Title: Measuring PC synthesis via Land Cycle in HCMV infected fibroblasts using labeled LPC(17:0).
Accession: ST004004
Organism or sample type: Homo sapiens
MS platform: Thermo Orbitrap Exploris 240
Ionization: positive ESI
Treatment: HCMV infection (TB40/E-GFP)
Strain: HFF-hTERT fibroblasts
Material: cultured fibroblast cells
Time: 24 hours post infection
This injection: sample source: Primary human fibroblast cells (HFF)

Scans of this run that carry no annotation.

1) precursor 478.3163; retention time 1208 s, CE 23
79.0212 79
81.0405 89
85.8915 77
168.1210 77
168.1302 89
228.9667 100

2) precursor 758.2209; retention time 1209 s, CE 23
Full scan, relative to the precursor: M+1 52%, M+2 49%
149.0450 15
221.0844 22
239.0950 20
281.0510 45
299.0616 100
355.0698 46
359.0280 39
415.0362 43
429.0889 77
503.1063 69

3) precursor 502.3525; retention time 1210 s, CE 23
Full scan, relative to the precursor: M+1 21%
82.9450 36
198.2468 36
202.0895 72
212.0860 36
228.9653 59
281.0518 47
299.0625 100
415.0360 71
502.3557 38

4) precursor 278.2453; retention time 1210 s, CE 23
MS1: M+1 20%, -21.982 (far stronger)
106.8751 8
228.9712 12
278.2453 100

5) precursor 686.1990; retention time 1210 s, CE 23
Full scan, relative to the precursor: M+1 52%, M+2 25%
221.0848 15
355.0706 26
356.0708 18
357.0669 36
359.0288 24
361.0266 21
429.0879 49
430.0897 28
431.0867 100
686.2020 17

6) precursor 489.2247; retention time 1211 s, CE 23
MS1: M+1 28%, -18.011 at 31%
228.9699 1
377.1874 1
433.2505 1
489.2243 100

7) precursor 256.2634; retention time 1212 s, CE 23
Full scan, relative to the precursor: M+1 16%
256.2631 100

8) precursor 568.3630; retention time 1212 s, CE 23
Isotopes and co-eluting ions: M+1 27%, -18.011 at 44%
172.1552 11
180.0427 13
233.8303 13
280.8732 14
328.3378 11
392.0125 12
483.2708 100
548.4177 13
552.8171 12

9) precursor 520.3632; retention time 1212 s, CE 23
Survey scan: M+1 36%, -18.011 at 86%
228.9606 90
228.9722 80
264.0357 93
269.9786 80
313.8111 71
387.2018 87
395.4569 80
395.7171 75
399.3652 72
401.4252 100

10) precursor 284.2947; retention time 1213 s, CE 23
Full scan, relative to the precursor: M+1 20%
284.2945 100

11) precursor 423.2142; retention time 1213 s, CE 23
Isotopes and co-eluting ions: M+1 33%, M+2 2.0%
89.0597 1
92.8863 1
113.1026 1
139.1233 1
224.9633 1
228.9654 1
363.7906 2
423.2140 100

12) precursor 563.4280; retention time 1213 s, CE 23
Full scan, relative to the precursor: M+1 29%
563.4276 100

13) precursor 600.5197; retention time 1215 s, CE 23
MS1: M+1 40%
80.9143 16
87.0438 14
202.0781 100
228.9606 22
356.3485 18
380.3559 14
397.2899 15

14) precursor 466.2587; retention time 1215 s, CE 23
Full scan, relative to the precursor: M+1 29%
107.9670 28
202.0779 100
381.1678 29

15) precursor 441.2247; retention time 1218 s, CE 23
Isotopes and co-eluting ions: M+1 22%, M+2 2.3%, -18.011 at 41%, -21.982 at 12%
441.2242 100
441.2973 4

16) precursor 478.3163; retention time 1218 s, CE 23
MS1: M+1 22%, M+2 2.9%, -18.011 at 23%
56.9320 90
59.9377 96
70.0811 84
101.1068 90
120.9249 92
129.9151 87
156.9545 98
204.1824 87
228.9708 100

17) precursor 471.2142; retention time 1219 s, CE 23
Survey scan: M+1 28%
169.1929 1
178.1966 1
216.8647 1
225.8369 1
342.2106 1
471.2139 100

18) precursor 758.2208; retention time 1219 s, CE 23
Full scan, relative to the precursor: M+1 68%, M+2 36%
221.0846 23
239.0954 14
281.0507 48
299.0615 100
341.0182 15
355.0698 49
359.0287 34
415.0360 49
429.0886 55
503.1070 59

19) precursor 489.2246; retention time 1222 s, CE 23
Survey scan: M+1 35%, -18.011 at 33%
377.1872 1
433.2507 1
489.2243 100

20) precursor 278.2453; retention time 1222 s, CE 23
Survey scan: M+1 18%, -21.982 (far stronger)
56.0276 11
61.9951 13
92.9077 14
190.1018 10
278.2455 100

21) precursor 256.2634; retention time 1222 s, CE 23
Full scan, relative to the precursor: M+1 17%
256.1862 1
256.2630 100

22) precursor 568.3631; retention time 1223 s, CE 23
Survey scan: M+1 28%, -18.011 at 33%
65.0463 13
70.9457 13
107.9669 14
228.9695 22
483.2719 100
525.7325 14

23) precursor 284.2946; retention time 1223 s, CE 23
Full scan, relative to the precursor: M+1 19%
284.2945 100

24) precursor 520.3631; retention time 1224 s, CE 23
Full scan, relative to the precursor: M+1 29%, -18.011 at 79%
101.8943 64
103.0484 69
186.1950 69
224.8179 78
228.9677 100

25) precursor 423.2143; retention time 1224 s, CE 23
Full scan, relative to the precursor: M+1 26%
56.9165 1
89.0596 1
133.0854 1
363.7900 2
381.8009 2
423.2137 100

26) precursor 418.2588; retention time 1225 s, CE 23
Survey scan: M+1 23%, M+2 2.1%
75.0656 59
228.9687 100
295.1285 62

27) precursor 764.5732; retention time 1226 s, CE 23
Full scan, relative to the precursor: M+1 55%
85.1012 4
97.1122 3
102.1276 100
133.8297 4
187.1749 3
324.2189 3
348.9702 4
607.3889 18
663.4516 19

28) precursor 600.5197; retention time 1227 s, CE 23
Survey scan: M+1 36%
89.0599 94
122.8990 66
133.0859 100
179.2015 61
187.8144 66
284.0022 67
339.6561 67
377.7057 69
393.9991 70
541.4428 80

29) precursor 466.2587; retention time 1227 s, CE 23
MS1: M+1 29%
72.1044 47
107.9669 65
108.9824 49
325.7212 45
350.9642 47
381.1667 100

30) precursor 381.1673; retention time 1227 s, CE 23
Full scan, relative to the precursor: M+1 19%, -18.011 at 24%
380.3513 2
381.1672 100
381.2976 9
381.3551 3

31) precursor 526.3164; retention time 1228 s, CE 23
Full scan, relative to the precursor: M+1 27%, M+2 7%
107.9668 14
136.0911 9
196.2074 8
290.3333 9
327.2015 14
421.9111 10
441.2239 100
516.8581 9

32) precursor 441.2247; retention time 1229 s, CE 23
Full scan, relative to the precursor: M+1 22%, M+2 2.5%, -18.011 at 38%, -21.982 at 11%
441.1909 5
441.2244 100
441.2979 4

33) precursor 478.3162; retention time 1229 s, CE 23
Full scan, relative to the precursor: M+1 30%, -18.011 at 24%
202.0894 99
228.9634 100
338.8272 53
402.8485 49

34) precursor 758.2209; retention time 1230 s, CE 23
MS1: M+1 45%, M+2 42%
149.0452 20
221.0845 17
239.0952 16
281.0510 50
299.0614 100
355.0695 52
359.0282 36
415.0359 43
429.0886 67
503.1065 57

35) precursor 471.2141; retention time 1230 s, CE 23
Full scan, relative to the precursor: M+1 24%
53.9310 1
160.1661 1
175.8863 1
178.1034 1
201.2304 1
202.0775 11
203.0809 2
237.1331 2
296.1029 2
471.2136 100

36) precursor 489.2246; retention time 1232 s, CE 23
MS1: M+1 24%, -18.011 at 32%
202.0781 3
377.1875 1
400.9837 1
433.2511 1
489.2247 100

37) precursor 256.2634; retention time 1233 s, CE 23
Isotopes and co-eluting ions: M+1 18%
256.1862 1
256.2631 100

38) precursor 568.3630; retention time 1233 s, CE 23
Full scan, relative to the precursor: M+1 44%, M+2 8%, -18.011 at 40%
76.0345 11
107.9666 15
329.2827 11
483.2710 100

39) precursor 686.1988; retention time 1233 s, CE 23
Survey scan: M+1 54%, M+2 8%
221.0845 13
239.0950 11
355.0700 32
356.0714 19
357.0678 26
359.0294 21
361.0267 20
429.0884 44
430.0893 36
431.0864 100

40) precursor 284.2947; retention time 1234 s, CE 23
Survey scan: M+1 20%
284.2944 100

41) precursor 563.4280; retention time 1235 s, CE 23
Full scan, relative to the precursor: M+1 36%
563.4274 100

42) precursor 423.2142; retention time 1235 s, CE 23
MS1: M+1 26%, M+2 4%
65.9645 1
89.0596 1
99.0121 1
133.0858 1
236.0741 1
283.0546 1
352.3674 1
363.7897 1
381.7993 1
423.2139 100

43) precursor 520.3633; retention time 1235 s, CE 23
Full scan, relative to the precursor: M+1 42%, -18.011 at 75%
90.9766 100
145.9039 68
146.9471 73
228.9618 96

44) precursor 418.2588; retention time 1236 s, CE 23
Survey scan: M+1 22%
58.0401 52
68.9248 49
138.0246 54
182.2152 63
202.0896 98
228.9700 55
241.2421 59
257.8973 54
258.7105 62
418.2605 100

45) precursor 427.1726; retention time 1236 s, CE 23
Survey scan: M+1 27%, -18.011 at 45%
57.0699 2
71.0855 2
81.0698 3
82.0243 1
118.0018 1
155.1428 2
207.9834 1
228.9639 2
279.7726 2
427.1724 100

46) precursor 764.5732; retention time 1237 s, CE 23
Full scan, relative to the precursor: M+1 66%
85.1013 5
102.1277 100
202.0894 5
228.9630 4
366.7321 2
406.4894 2
551.3251 3
607.3903 12
663.4531 21
690.1970 3

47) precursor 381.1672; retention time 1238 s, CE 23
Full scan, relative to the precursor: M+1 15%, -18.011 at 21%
309.3844 1
381.1671 100

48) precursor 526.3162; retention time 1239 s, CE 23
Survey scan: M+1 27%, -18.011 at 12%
103.8900 8
107.9670 26
228.9639 9
327.2008 13
420.2128 9
439.4028 8
441.2238 100

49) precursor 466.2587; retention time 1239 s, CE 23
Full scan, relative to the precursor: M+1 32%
107.9669 46
211.8781 34
228.9669 100
230.8935 46
236.8191 38
241.7788 37
243.1983 35
342.8603 41
452.8527 44

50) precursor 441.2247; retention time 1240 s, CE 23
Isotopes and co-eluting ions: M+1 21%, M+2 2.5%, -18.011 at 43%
441.2242 100
441.2977 3

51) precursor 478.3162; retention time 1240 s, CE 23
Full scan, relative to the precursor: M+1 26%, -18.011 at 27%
228.9684 100
300.1657 55
389.9393 58
435.6998 57

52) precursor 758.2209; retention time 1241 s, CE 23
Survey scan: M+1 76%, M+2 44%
221.0843 16
239.0951 15
281.0508 45
299.0615 100
341.0190 14
355.0693 47
359.0283 38
415.0362 52
429.0883 73
503.1059 60

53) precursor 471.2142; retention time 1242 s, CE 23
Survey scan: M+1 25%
129.1686 1
138.0614 1
152.0426 1
235.9552 1
237.1345 2
241.7375 1
289.7989 1
312.9360 1
405.3210 1
471.2139 100

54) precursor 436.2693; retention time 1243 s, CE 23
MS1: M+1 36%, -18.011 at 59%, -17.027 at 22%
228.9695 100
313.1701 98
432.3883 89

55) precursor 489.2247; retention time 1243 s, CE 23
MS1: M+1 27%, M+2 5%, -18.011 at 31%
377.1871 1
433.2490 1
489.2244 100

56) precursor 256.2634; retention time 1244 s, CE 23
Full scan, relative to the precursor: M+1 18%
256.1861 1
256.2632 100

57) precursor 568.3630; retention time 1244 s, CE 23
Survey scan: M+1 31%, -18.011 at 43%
84.0410 12
97.8526 12
192.0042 11
228.9689 21
355.9628 13
483.2712 100
531.5018 12

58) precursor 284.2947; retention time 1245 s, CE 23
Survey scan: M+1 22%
284.2944 100

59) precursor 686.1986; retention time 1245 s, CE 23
221.0840 14
355.0702 38
356.0693 17
357.0674 27
359.0294 17
360.0284 15
361.0267 21
429.0881 48
430.0906 31
431.0863 100

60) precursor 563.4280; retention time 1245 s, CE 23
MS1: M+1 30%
563.4277 100

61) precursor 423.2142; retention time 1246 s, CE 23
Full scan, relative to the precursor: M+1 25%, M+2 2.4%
63.0637 1
133.0860 1
202.0895 1
252.7583 1
363.7894 2
381.7992 1
423.2138 100

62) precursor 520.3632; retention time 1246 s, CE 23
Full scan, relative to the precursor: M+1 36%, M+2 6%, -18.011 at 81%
59.0785 54
67.9097 55
120.0223 51
154.0604 65
228.9698 100
243.2668 51
319.6863 54
337.7417 61
369.7703 52
375.3438 53

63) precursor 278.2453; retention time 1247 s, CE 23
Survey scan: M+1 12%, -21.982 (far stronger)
53.0761 12
70.9935 10
110.8477 12
120.9811 11
140.1448 11
202.0776 79
243.2711 10
246.1408 11
278.2455 100

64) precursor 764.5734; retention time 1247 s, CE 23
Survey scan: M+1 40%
85.1015 4
102.1278 100
202.0783 11
228.9656 3
261.1347 3
343.2495 3
390.0426 3
537.3645 3
607.3922 13
663.4520 16

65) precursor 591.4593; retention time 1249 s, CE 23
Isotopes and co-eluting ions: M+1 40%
591.4586 100

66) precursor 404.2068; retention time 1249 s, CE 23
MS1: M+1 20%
66.1254 100
73.1562 100
76.3816 88
119.8556 98
132.9536 87
158.3378 97
174.3979 84
382.7194 99

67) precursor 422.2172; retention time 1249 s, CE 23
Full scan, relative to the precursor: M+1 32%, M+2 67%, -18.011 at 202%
60.0679 40
292.7861 45
363.7904 100
392.0466 36
397.7386 40
406.7155 36

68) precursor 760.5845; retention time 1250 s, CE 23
281.0508 64
299.0614 100
300.0627 45
301.0581 60
355.0691 39
357.0685 35
417.0347 40
429.0883 46
431.0870 80
505.1052 54

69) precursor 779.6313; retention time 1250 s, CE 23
89.8923 73
90.0713 82
184.0741 100
738.9005 80

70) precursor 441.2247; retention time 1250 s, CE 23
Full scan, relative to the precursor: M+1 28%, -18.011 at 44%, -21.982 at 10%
441.2245 100
441.2981 4

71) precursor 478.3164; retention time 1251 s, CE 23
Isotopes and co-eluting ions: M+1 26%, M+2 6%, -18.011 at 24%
64.0282 44
98.1337 55
128.0654 65
202.0894 100
342.9148 54
443.8330 53

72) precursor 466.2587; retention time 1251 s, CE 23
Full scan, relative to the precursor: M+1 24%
90.9767 68
108.9206 54
114.0166 62
203.0454 58
228.9675 100
381.1693 74

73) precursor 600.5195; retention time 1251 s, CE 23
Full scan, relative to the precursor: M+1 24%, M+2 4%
89.0595 76
188.0121 75
213.2190 78
321.3787 75
415.2534 100

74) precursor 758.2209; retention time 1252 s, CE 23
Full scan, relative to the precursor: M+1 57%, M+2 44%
149.0451 20
221.0842 28
239.0952 21
281.0510 50
299.0616 100
355.0695 48
359.0293 38
415.0366 47
429.0883 70
503.1086 45

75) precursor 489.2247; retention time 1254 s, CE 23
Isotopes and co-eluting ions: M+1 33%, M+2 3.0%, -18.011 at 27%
377.1878 1
433.2489 2
489.2244 100

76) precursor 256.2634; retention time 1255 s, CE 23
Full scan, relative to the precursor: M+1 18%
256.1859 1
256.2632 100

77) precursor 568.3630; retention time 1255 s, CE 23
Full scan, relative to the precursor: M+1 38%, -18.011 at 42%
70.8804 12
205.8350 12
390.2122 11
483.2715 100
545.7754 12

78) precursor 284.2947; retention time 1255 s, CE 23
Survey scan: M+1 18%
284.2946 100

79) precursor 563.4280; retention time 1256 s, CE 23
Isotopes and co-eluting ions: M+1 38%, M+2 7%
563.4274 100

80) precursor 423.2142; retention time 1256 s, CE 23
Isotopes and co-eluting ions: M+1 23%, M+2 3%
89.0597 2
133.0862 1
202.0659 1
283.8478 1
342.1519 1
351.9644 1
363.7901 2
381.8011 1
398.2602 1
423.2137 100

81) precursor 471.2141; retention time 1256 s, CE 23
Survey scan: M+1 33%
81.0778 1
137.0048 1
227.8531 2
237.1342 1
268.2137 1
405.3197 2
431.3923 2
471.2138 100

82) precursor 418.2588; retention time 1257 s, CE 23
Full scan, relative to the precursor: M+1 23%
51.9599 40
100.0290 40
134.8614 40
146.8236 44
207.0105 58
228.9695 100
289.7053 51

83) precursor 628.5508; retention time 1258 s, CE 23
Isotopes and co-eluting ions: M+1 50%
70.0699 84
137.9309 89
145.0213 100
202.0258 92
267.8802 93
390.4530 94
415.2534 91
534.2004 97

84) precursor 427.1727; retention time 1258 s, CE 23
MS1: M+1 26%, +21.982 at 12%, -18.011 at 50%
57.0698 2
81.0699 2
90.9767 2
143.8932 1
155.1427 2
158.8175 1
180.0074 1
228.9644 3
427.1722 100

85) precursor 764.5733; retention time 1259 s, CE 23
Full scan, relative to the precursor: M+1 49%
85.1014 4
94.0096 3
102.1277 100
204.1752 3
228.9635 6
512.6728 3
607.3880 13
622.2509 3
663.4514 13
705.7716 3

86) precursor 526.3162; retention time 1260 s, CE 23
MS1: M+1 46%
107.9670 18
124.0112 8
133.0863 10
208.1666 7
267.9770 7
327.2013 10
428.2506 9
441.2249 100
441.2599 7
467.2245 11

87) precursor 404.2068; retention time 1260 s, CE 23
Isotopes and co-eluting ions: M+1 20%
121.0930 96
167.0986 87
177.1727 81
333.9699 84
404.2113 100

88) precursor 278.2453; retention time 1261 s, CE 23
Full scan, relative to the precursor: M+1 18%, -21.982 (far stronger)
50.9171 13
146.8424 11
180.9830 12
230.0883 13
252.1827 10
263.1786 12
278.2450 100

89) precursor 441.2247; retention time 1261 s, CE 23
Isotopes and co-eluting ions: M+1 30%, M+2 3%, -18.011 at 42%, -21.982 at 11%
441.1913 5
441.2243 100
441.2976 4

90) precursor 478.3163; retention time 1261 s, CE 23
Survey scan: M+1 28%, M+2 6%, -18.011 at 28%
228.9695 100
276.9618 55
319.2060 60
369.7317 61

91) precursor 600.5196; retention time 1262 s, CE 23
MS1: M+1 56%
68.9078 14
96.9633 14
128.8873 15
133.0864 22
202.0781 100
205.9687 13
415.2531 15
475.9467 14

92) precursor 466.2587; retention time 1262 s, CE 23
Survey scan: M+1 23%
107.8892 12
133.9582 14
202.0778 100
223.9486 14
381.1681 21

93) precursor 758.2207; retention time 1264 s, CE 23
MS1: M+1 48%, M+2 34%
202.0781 23
221.0850 18
239.0954 20
281.0511 40
299.0620 100
355.0697 44
359.0285 28
415.0370 39
429.0889 65
503.1083 72

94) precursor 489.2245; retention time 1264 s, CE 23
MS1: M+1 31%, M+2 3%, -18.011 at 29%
228.9671 1
377.1882 1
433.2493 1
489.2244 100

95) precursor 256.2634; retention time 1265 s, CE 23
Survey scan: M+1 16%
256.2631 100

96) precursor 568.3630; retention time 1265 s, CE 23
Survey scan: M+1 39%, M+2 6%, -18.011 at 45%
67.9020 19
259.1802 16
292.7363 16
322.1421 17
447.0501 14
483.2703 100

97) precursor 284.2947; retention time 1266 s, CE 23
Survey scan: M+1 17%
284.2944 100

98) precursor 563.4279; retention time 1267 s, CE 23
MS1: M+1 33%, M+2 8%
563.4274 100

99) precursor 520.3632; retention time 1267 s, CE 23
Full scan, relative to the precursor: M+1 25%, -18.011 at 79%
90.9767 62
201.0003 49
202.0894 100
228.9636 95
275.8919 52
315.1308 39
382.2691 55
463.1516 49
515.9508 55

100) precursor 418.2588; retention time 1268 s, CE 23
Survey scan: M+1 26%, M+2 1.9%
64.9774 52
144.0239 55
167.8180 47
191.8669 53
241.1217 49
311.8319 50
418.2592 100

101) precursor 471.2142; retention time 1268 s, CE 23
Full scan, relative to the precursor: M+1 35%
59.0450 1
189.0127 1
202.0659 3
237.1360 1
265.7290 1
282.8079 1
297.3481 1
324.7658 1
405.3197 3
471.2139 100

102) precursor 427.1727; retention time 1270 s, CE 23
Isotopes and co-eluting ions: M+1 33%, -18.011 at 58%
57.0698 2
64.9466 1
81.0699 2
228.9614 3
228.9740 2
236.1187 1
275.2544 1
311.1031 1
311.2747 1
427.1726 100

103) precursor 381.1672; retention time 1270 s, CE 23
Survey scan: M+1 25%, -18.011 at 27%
228.9644 1
381.1672 100

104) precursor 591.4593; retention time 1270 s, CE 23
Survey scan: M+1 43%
228.9698 1
591.4586 100

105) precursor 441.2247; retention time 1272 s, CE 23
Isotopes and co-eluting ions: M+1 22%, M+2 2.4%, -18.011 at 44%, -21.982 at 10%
441.1912 5
441.2242 100
441.2972 3

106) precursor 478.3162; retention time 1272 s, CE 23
78.0814 90
167.0609 90
226.1081 100
230.0122 87
245.0304 85
248.1416 97
314.0183 90

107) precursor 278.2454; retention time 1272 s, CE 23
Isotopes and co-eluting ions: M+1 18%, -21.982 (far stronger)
50.9703 10
62.9571 12
62.9595 10
70.0885 9
145.8675 9
148.9533 10
149.0837 10
228.9673 24
278.2453 100

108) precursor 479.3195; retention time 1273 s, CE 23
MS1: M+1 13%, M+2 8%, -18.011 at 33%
73.1914 83
75.3318 79
86.8641 80
102.7852 100
122.6132 81
179.3790 93
187.1620 84
212.7450 88
336.1475 89
379.5894 96

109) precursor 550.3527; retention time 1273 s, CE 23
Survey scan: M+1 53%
75.0776 100
88.0831 93
118.0274 93
225.0829 90
298.1402 90
464.1581 98

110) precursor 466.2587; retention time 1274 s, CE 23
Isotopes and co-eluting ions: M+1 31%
108.9130 38
111.9836 42
113.8946 43
134.0247 40
145.8236 44
175.8027 37
210.9888 40
228.9708 47
338.3852 38
381.1671 100

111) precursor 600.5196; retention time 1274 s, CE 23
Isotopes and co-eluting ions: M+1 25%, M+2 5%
115.9911 50
127.1558 65
133.0855 60
170.9195 53
244.1616 51
415.2557 100
433.3446 50
493.7281 50
527.0673 89
589.9902 54

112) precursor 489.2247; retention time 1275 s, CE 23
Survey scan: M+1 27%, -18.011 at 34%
228.9632 1
377.1878 1
400.9834 1
433.2493 1
489.2243 100

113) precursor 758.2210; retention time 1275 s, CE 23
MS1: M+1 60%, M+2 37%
221.0843 24
239.0954 24
281.0508 50
299.0616 100
341.0185 14
355.0701 45
359.0284 33
415.0363 53
429.0885 66
503.1064 63

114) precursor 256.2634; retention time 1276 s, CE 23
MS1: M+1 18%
256.2632 100

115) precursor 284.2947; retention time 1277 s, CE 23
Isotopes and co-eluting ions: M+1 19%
284.2944 100

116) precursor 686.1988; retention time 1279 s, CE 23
202.0780 37
221.0845 22
355.0712 32
356.0704 16
357.0678 41
359.0293 19
361.0274 24
429.0884 43
430.0891 49
431.0876 100

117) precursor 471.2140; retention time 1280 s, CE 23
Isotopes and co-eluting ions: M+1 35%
169.0327 2
202.0780 8
214.8774 1
237.1334 2
405.3222 2
471.2139 100

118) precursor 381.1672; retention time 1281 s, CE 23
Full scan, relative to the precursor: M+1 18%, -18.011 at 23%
228.9634 1
381.1672 100
